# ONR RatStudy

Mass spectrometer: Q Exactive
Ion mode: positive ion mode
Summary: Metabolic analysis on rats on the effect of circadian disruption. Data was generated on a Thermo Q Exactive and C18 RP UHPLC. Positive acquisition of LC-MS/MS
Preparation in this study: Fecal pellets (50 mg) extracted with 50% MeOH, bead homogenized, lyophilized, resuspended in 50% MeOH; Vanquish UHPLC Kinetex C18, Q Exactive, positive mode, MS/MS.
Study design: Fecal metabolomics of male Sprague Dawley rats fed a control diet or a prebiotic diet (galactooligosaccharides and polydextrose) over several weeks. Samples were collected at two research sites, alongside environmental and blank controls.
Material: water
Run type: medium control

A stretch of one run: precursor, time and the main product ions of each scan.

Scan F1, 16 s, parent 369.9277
++++, >70% at m/z 232.9283.
+++, 30-70% at m/z 250.9388.
++, 10-30% at m/z 73.0472, 91.0575, 214.9179, 285.0108, 355.0715.
+, <10% at m/z 69.0096, 84.9603, 90.9769, 240.9078, 364.2651.

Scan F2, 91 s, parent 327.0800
++++, >70% at m/z 247.1192.
++, 10-30% at m/z 98.9845, 134.0476, 248.1231.
+, <10% at m/z 138.8724, 149.0710, 215.0932, 264.9701, 327.0774.

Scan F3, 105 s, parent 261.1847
++++, >70% at m/z 261.1848.
+++, 30-70% at m/z 90.9767.
++, 10-30% at m/z 57.0704, 237.9090.
+, <10% at m/z 84.9597, 141.9212, 149.0237, 154.9421, 194.9445, 256.9404.

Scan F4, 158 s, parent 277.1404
++++, >70% at m/z 277.1410.
+++, 30-70% at m/z 213.9229, 235.1693.
++, 10-30% at m/z 57.0704, 236.9391.
+, <10% at m/z 102.9849, 115.9341, 157.0495, 169.9325, 179.1064, 212.9467, 231.9328, 236.1720.

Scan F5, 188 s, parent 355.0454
++++, >70% at m/z 355.0445.
++, 10-30% at m/z 177.0910, 249.1848.
+, <10% at m/z 90.9769, 91.0579, 106.1466, 152.1277, 156.0766, 161.0962, 176.1185, 199.8759, 308.8983.

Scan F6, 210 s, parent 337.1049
++++, >70% at m/z 337.1038.
+++, 30-70% at m/z 232.9278.
++, 10-30% at m/z 149.0714, 250.9391.
+, <10% at m/z 139.0975, 186.9537.

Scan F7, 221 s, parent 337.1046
++++, >70% at m/z 337.1038.
+++, 30-70% at m/z 232.9284.
+, <10% at m/z 57.9625, 89.0869, 141.8511, 149.0713, 208.7972, 296.1516.

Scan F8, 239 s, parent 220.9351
++++, >70% at m/z 90.9768.
+, <10% at m/z 57.0705, 58.0656, 59.0497, 83.0856, 87.0444, 99.0440, 109.1016, 111.0807, 119.0493, 121.1010, 139.9630, 147.1162, 157.9734, 158.0125, 161.0963, 163.0393, 163.0759, 165.0923, 174.9601, 174.9854, 175.1485, 178.1235, 193.1578, 198.0007, 198.0917.

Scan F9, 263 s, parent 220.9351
++++, >70% at m/z 90.9768.
+, <10% at m/z 57.0704, 58.0657, 68.9427, 71.0396, 87.0440, 91.0545, 111.0810, 111.9679, 119.0492, 135.0433, 139.9633, 153.9804, 156.1823, 161.0963, 172.9521, 174.9851, 175.9622, 178.1228, 193.1579, 198.0006.

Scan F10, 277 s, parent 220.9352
++++, >70% at m/z 90.9768.
+, <10% at m/z 57.0705, 58.0656, 84.9605, 87.0442, 95.0857, 111.9685, 119.0494, 137.0957, 138.9165, 139.9632, 157.9741, 163.0385, 165.0905, 174.9848, 178.1225, 193.1587, 198.9781.

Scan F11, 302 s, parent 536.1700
++++, >70% at m/z 299.0617.
+++, 30-70% at m/z 167.0556.
++, 10-30% at m/z 73.0473, 91.0574, 149.0449, 281.0515, 300.0618, 344.9771, 447.3459.
+, <10% at m/z 53.9338, 64.9780, 117.1249, 181.0427, 275.9251.

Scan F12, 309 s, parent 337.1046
++++, >70% at m/z 337.1040.
++, 10-30% at m/z 80.9481, 90.9766, 149.0708, 296.1494.
+, <10% at m/z 72.0999, 81.0704, 203.8215.
